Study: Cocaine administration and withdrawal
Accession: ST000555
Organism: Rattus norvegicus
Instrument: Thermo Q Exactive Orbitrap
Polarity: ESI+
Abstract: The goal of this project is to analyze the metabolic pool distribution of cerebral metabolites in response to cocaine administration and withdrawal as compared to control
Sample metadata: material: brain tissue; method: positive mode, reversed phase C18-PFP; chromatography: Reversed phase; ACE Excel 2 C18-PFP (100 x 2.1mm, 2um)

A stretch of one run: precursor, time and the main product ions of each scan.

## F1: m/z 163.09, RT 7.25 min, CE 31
# m/z;Relative intensity
89.08;3086
100.95;810
107.08;9999
117.14;2199
119.02;720
135.07;647
144.01;1198
145.09;3117
145.97;4065
147.14;695

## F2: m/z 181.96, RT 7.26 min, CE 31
# m/z;Relative intensity
133.14;4985
134.14;9999
135.10;4187
136.11;603
152.97;479
154.08;1506
162.11;339
163.27;1875
163.97;5537
165.13;324

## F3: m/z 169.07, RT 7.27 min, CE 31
# m/z;Relative intensity
107.12;807
109.19;980
122.22;260
123.13;1399
125.06;262
140.12;644
141.12;5219
150.22;1555
151.09;9999
152.08;582

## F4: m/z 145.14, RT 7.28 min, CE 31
# m/z;Relative intensity
85.16;6059
86.19;465
98.26;274
99.12;2514
101.99;249
103.18;358
127.05;9999

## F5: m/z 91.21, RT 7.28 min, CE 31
# m/z;Relative intensity
73.15;9999

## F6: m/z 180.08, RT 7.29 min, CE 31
# m/z;Relative intensity
132.13;810
133.14;7094
134.14;7636
135.19;1567
145.17;606
150.93;3237
152.17;4899
161.24;2082
162.01;7675
163.03;9999

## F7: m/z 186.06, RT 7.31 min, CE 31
# m/z;Relative intensity
104.12;1030
110.13;4179
120.05;1163
139.15;1125
142.92;2002
157.05;1166
167.06;4736
168.23;3117
169.08;3779
170.00;9999

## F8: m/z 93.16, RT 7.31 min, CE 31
# m/z;Relative intensity
57.13;1271
75.07;9999

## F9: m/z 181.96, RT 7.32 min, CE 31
# m/z;Relative intensity
133.18;4692
134.15;9999
135.11;3923
136.19;571
140.13;224
153.12;476
154.17;1525
162.07;296
163.19;1627
164.01;4738

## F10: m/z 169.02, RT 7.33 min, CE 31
# m/z;Relative intensity
107.13;729
109.24;751
122.00;431
123.19;1516
126.16;241
140.12;687
141.19;5400
150.30;1820
151.11;9999
152.05;383

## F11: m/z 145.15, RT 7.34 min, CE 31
# m/z;Relative intensity
85.12;6972
86.22;464
99.09;2136
101.99;247
103.09;345
127.02;9999

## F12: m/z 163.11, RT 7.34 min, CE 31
# m/z;Relative intensity
89.12;2766
107.06;9999
117.07;3137
131.04;914
132.02;1588
134.00;1139
135.05;1114
144.12;1238
145.14;3979
145.97;5082
